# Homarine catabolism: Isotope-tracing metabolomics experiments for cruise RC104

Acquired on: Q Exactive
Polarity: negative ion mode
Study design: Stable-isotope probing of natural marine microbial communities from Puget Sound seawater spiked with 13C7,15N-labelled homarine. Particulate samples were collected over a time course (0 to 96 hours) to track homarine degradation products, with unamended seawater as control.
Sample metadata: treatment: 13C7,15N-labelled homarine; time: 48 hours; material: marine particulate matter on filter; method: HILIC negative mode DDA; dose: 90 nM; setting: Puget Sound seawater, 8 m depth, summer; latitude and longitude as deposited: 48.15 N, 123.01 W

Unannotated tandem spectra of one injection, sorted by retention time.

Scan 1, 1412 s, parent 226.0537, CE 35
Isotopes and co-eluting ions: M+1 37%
57.0333 80
63.9611 3
65.0132 5
91.0288 3
92.0493 9
93.0332 3
130.0400 2
141.0004 37
142.0397 3
156.0114 100
156.0555 3
158.0348 3
160.9353 3
172.0508 7
186.0538 2
199.0622 11
220.2323 5
226.0537 59

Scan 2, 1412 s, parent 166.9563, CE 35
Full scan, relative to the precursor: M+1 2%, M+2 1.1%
55.0033 31
55.0467 38
60.9919 41
67.0737 34
122.9665 100
127.0881 39
140.9771 52
153.0605 32

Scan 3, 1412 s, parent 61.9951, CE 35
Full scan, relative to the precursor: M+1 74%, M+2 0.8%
61.9871 78
61.9952 100

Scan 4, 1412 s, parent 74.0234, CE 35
57.9922 89
59.0126 3
59.9841 11
74.0235 100

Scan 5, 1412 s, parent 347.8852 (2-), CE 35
56.9946 11
59.9840 2
162.9592 6
188.9386 100
206.9494 34
294.9034 65
312.9143 31
347.8857 15
356.9041 5
400.8677 76
506.8323 11

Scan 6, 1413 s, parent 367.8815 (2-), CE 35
56.9945 7
162.9592 5
188.9386 87
206.9493 33
228.9314 11
294.9033 66
312.9143 36
334.8961 43
347.8856 34
348.3875 2
356.9042 6
367.8821 8
400.8676 100
401.8715 3
506.8321 14
718.7625 2

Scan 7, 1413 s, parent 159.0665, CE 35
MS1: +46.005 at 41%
65.0133 49
65.9973 10
74.9926 100
78.9176 89
78.9578 17
89.0133 17
90.0085 11
91.0289 13
106.0398 90
116.0242 14
118.0399 28
118.9409 28
119.0477 15
132.0193 18
132.0556 46
133.0397 12
140.9645 10
159.0667 58

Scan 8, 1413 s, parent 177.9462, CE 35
56.9946 6
65.0133 6
65.9972 9
67.0289 4
68.0129 5
71.9816 100
82.0397 5
107.0238 5
109.0395 6
119.0238 7
121.0395 7
125.0345 4
136.0505 6
137.0346 6
140.9770 4
148.0507 5
151.0503 14
160.0505 4

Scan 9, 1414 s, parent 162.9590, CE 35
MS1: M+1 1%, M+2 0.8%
56.9945 100
96.9870 3
122.9664 64
140.9770 37
162.9591 15

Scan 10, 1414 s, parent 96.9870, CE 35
56.9945 100
78.9578 3
78.9655 4
80.9155 9

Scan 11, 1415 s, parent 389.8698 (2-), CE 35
140.9646 15
158.9752 6
188.9387 57
206.9494 23
246.9298 67
294.9036 47
312.9146 30
334.8964 37
352.8944 29
356.9043 13
376.8812 6
378.8734 43
389.8708 100
396.8836 7
398.8759 10
400.8679 88
484.8386 7
506.8321 9

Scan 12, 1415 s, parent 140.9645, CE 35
74.9925 100
114.0086 2

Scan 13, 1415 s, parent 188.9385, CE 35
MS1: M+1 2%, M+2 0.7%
56.9945 100
59.9840 16
162.9593 6
188.9385 100

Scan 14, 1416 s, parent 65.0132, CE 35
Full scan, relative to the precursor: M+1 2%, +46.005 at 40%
64.0054 4
65.0132 100

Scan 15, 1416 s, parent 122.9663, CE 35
56.9945 100
59.9840 29
65.0133 5
81.0446 8
82.0285 3
114.9637 3
122.9664 10

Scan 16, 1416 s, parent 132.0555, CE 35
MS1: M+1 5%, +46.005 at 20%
50.0023 4
64.0180 6
65.0133 18
67.0289 67
77.0133 9
81.0445 20
89.0133 2
90.0167 3
90.0336 3
91.0289 100
105.0445 32
106.0398 3
130.0399 2
132.0556 85

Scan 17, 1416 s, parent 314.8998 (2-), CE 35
56.9945 10
142.9620 3
162.9592 4
188.9385 100
190.9426 3
206.9492 42
228.9313 27
246.9293 3
248.9267 15
250.9395 6
272.9215 10
294.9033 30
312.9142 16
314.8994 4
356.9040 6
400.8675 80
506.8319 4
612.7956 5

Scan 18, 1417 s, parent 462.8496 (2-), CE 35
74.9925 7
140.9645 4
188.9386 20
206.9494 9
215.0097 7
246.9296 17
294.9033 19
312.9149 9
352.8940 11
378.8731 13
400.8674 60
429.8629 7
442.8527 100
443.3541 11
458.8585 11
462.8491 70
484.8378 15
506.8328 8

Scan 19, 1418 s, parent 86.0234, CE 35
57.9922 2
58.0048 1
58.0286 4
59.0126 2
68.0130 3
86.0235 100

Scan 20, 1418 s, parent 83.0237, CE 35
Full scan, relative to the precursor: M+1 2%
65.0133 4
65.9973 2
68.0004 2
83.0238 100

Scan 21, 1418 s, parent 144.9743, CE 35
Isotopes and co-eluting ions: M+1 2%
56.9945 100
60.9919 11
61.8882 7
62.0762 8
65.0135 9
70.0829 6
77.0132 8
118.0398 44

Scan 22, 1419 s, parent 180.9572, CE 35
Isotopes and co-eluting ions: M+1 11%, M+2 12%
74.9925 100
140.9645 47
158.9752 16
180.9573 5

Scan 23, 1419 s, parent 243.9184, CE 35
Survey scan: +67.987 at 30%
56.9945 23
59.9840 2
162.9590 9
188.9385 100
204.9126 4
206.9492 53
217.0722 3
243.9186 6

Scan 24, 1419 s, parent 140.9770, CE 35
56.9945 3
63.9611 3
74.9925 100
75.9933 3
114.0084 3

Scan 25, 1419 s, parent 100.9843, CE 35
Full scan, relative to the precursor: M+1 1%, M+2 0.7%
55.0272 5
56.9946 100
60.9919 45
60.9934 7
89.9614 6

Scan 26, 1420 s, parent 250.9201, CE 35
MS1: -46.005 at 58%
56.9945 5
65.0133 2
74.9925 100
75.9933 8
140.9645 7
158.9754 2
188.9386 38
206.9371 3
206.9491 16
216.2085 2
224.9473 4
246.9296 10

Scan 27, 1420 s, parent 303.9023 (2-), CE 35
56.9945 4
74.9925 100
75.9933 7
140.9645 30
158.9752 10
180.9573 22
188.9386 38
206.9368 32
206.9493 17
215.7289 5
224.9474 35
246.9295 11
294.9033 32
312.9147 16
356.9040 6
378.8737 5
400.8676 99
506.8320 13

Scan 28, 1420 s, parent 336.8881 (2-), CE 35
74.9926 8
140.9645 25
158.9752 9
188.9386 81
190.9429 43
206.9493 29
208.9536 17
246.9296 100
294.9035 34
296.9077 69
312.9143 21
314.9186 37
334.8963 12
356.9039 9
358.9083 24
378.8730 9
400.8677 62
484.8381 9

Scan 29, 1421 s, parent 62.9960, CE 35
62.9961 100

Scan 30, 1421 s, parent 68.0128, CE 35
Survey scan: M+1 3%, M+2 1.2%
50.0024 34
65.9973 3
68.0129 100

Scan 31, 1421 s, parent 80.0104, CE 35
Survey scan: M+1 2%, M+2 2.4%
54.9686 100
61.9694 99
66.9385 94
69.9022 87
72.9503 88

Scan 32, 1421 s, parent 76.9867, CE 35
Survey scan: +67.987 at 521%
59.9840 100
76.9867 6
76.9900 4

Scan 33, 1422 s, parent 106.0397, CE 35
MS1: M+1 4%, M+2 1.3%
61.9391 1
64.0180 10
65.0133 15
65.9973 1
79.0288 1
106.0398 100

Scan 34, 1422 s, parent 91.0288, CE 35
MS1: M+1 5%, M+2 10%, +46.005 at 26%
50.0024 22
59.9660 1
61.0812 1
64.0054 1
64.0180 4
65.0132 3
74.9895 6
91.0289 100

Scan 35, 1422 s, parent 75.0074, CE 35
57.9922 5
59.9661 1
68.8922 1
68.9853 1
72.9919 6
75.0075 100

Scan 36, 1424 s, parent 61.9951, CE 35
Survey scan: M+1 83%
60.9918 1
61.9871 74
61.9952 100

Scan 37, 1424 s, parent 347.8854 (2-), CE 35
56.9945 12
59.9840 3
162.9591 5
188.9386 100
206.9493 35
294.9034 65
312.9142 32
347.8857 15
356.9042 5
400.8676 77
401.8712 2
506.8320 10

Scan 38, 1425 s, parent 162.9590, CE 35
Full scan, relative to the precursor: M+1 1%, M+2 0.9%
56.9945 100
96.9871 3
122.9664 66
140.9771 38
162.9592 15

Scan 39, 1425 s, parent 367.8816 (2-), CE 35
56.9945 7
122.9664 2
162.9592 5
188.9386 85
206.9493 33
214.6525 4
228.9315 12
294.9033 74
312.9142 32
334.8962 42
347.8857 33
356.9042 4
367.8817 7
400.8675 100
401.8709 2
506.8317 13
718.7602 3

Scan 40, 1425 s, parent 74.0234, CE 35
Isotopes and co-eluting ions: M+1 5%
57.9922 94
59.0126 3
59.9840 14
74.0235 100

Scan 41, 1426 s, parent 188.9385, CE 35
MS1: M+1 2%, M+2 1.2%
56.9945 100
59.9840 19
162.9592 6
188.9386 84

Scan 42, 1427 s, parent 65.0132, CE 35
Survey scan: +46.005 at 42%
64.0055 4
65.0133 100

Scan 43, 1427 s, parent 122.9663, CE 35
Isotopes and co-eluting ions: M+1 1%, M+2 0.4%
56.9945 100
59.9840 29
65.0133 6
81.0446 5
82.0286 3
111.9493 3
119.8356 3
122.9664 8

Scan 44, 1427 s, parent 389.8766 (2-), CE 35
140.9645 15
188.9386 64
206.9493 28
246.9295 69
247.9306 6
294.9034 66
312.9145 39
334.8962 70
352.8942 32
356.9040 14
376.8809 6
378.8732 45
389.8707 100
396.8835 8
398.8758 6
400.8676 85
484.8381 6
506.8329 7

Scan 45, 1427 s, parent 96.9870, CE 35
56.9945 100
78.9577 3
78.9655 3
80.9156 10

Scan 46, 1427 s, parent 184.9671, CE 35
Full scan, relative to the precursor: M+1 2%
65.9972 29
102.0903 25
104.0222 29
107.0117 24
109.9001 31
122.9666 37
158.0350 100

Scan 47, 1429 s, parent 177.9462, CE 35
56.9945 11
65.0133 4
65.9973 5
68.0129 3
71.9816 100
107.0238 5
109.0395 4
119.0239 4
121.0396 4
122.9665 8
133.0396 3
136.0507 4
137.0346 4
140.9770 5
148.0506 3
151.0504 8
160.0506 3
166.9566 6

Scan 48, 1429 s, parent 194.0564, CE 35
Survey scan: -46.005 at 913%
65.9973 55
68.0130 49
81.0446 38
82.0398 58
83.0239 33
96.0078 50
98.0235 34
109.0395 64
110.0236 42
123.0554 44
124.0505 38
125.0345 55
134.0350 38
137.0346 48
152.0457 40
167.0453 55
176.0460 48
194.0566 100

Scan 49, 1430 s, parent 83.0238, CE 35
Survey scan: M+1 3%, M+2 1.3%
65.0132 5
65.9973 2
68.0003 2
83.0238 100

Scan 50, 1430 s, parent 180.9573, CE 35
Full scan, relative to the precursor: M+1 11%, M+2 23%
56.9946 3
74.9925 100
140.9645 48
158.9752 16
180.9574 6

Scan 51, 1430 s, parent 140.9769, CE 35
56.9946 4
63.9612 3
67.9323 2
74.9925 100
83.0238 2
86.9251 2
99.0187 2
99.0551 3
114.0085 4

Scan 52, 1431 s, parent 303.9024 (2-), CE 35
56.9945 4
74.9925 93
75.9933 6
140.9645 30
158.9752 9
180.9573 21
188.9386 38
206.9367 29
206.9492 19
224.9474 34
246.9297 9
283.9065 3
294.9034 30
312.9147 16
356.9045 5
378.8734 4
400.8675 100
506.8316 11

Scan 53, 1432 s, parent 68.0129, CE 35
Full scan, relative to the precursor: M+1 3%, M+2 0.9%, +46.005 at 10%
50.0024 37
65.9973 3
68.0129 100

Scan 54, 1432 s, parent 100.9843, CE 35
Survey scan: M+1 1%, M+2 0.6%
56.9945 100
60.9918 39
72.9978 6
73.0113 6
73.0899 7
83.0769 7

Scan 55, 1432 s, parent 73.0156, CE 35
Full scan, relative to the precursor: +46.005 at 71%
51.6304 2
54.5304 2
56.9946 2
57.9922 8
59.3554 2
61.4398 2
62.0252 2
64.4175 2
67.0410 2
69.9764 2
69.9875 2
73.0156 100

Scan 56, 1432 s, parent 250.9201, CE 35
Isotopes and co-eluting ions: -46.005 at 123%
56.9945 5
65.0133 3
74.9926 100
75.9934 7
140.9646 7
158.9754 2
188.9387 36
206.9373 3
206.9496 15
224.9472 3
246.9297 11

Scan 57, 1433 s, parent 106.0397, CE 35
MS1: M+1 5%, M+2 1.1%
64.0180 11
65.0133 15
65.9973 3
79.0288 1
106.0398 100

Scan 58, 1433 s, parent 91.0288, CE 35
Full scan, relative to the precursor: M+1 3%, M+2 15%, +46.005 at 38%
50.0024 23
62.9330 1
64.0054 1
64.0180 4
65.0133 2
74.9895 5
91.0289 100

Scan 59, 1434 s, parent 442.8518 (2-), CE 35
188.9386 19
190.9429 5
206.9492 8
246.9296 11
294.9034 18
296.9077 16
312.9145 9
314.9186 9
352.8943 7
358.9079 4
378.8731 7
400.8676 33
402.8719 100
429.8624 3
442.8526 60
458.8583 6
484.8376 8
486.8551 3

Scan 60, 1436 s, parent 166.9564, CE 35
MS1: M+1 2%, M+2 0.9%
55.1059 34
56.7343 30
59.5218 29
59.5801 31
61.3376 28
61.8421 27
61.9269 31
67.2011 39
87.6891 34
94.3150 31
122.9665 100
136.4538 30
140.9770 50
